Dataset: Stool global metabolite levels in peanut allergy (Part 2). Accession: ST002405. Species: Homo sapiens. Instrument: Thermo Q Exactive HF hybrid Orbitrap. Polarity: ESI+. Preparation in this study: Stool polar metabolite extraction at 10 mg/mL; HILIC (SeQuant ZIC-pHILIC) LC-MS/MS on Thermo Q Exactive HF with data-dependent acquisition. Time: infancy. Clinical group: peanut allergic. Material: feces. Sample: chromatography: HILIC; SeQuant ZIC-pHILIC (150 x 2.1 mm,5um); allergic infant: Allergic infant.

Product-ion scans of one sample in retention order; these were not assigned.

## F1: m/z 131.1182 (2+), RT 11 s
Mass | Relative
114.0917 | 999
72.0816 | 579
131.1182 | 346
72.0452 | 86

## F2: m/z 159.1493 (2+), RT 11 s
Mass | Relative
86.0971 | 999
159.1493 | 881
142.1228 | 540
72.0816 | 115
86.0608 | 88
69.0708 | 87
118.0866 | 55
57.0343 | 50
100.0763 | 45
103.1235 | 41

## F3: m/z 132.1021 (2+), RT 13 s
Mass | Relative
86.0971 | 999
115.0952 | 293
73.0849 | 107
132.1023 | 82
72.0817 | 71
69.0708 | 41

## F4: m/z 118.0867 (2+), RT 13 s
Mass | Relative
72.0816 | 999
55.0551 | 305
101.0601 | 295
118.0866 | 153
56.0504 | 120
100.0760 | 86
83.0500 | 43

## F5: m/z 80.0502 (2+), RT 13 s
Mass | Relative
80.0502 | 999
53.0395 | 13

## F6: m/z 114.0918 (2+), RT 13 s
Mass | Relative
114.0918 | 999
79.0549 | 59
72.0816 | 35
69.0707 | 34
72.0451 | 30
96.0813 | 28
79.3253 | 10
55.0552 | 10
75.9876 | 9
86.0719 | 9
68.0504 | 8
79.4509 | 8
82.8882 | 8
110.3637 | 7
86.0604 | 7
104.8925 | 7
90.7482 | 6
90.7183 | 6
79.3356 | 6
104.9822 | 6
107.8810 | 6
83.0515 | 6
60.0451 | 6
79.4791 | 6
82.9564 | 6
75.9972 | 6

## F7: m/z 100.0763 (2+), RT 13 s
Mass | Relative
100.0762 | 999
56.0504 | 136
83.0862 | 90
55.0552 | 65
82.0659 | 51
72.0817 | 14
76.7460 | 10
80.1153 | 10
87.5627 | 9
80.2304 | 9
77.9451 | 9
73.6297 | 8
87.5564 | 8
87.5326 | 8
86.3652 | 8
87.6939 | 7
87.6790 | 7
83.8354 | 7
73.5792 | 7
76.8327 | 7
58.9401 | 7
73.5551 | 7
91.6459 | 6
73.5613 | 6
53.5512 | 6

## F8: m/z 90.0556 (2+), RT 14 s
Mass | Relative
72.0816 | 999
90.0561 | 86
70.0662 | 61

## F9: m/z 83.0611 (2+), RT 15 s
Mass | Relative
83.0610 | 999
79.6482 | 74
76.1988 | 68
87.0607 | 62
55.0552 | 54
79.5481 | 54
96.2225 | 53
79.6231 | 53
79.5634 | 53
73.1481 | 53
100.1197 | 50
87.0549 | 49
56.0505 | 48
79.5043 | 48
77.9400 | 47
79.5311 | 46
87.0070 | 46
92.4279 | 39
64.5672 | 39
61.3622 | 37
62.1268 | 37
86.0536 | 37
69.3502 | 36

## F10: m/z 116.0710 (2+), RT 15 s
Mass | Relative
70.0659 | 999
116.0710 | 327

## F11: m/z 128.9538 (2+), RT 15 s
Mass | Relative
128.9536 | 999
62.9824 | 214
107.8887 | 29
79.5417 | 28
86.9408 | 27
83.1391 | 26
86.3714 | 25
122.7996 | 23
86.8756 | 23
121.8014 | 23
86.9310 | 23
119.3528 | 22
82.9191 | 21
70.0739 | 20

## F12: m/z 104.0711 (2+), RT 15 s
Mass | Relative
87.0447 | 999
58.0660 | 934
86.0607 | 695
104.0708 | 236
76.9086 | 182
80.2904 | 170
107.8848 | 168
83.6670 | 153
96.2308 | 152
87.7589 | 143
69.0345 | 142
73.6080 | 141
80.3159 | 134
87.6951 | 133
87.7011 | 131
83.9003 | 131
73.5642 | 130
80.2158 | 130
91.7177 | 129
76.9329 | 127
80.2647 | 118
91.8589 | 114
73.5437 | 112
80.0945 | 111
80.0722 | 108
87.5923 | 107
80.1446 | 106
99.3857 | 106
67.1785 | 104
77.9431 | 103
77.9609 | 102
87.1002 | 100
77.5477 | 99
97.9967 | 99
96.3548 | 98
63.8173 | 97
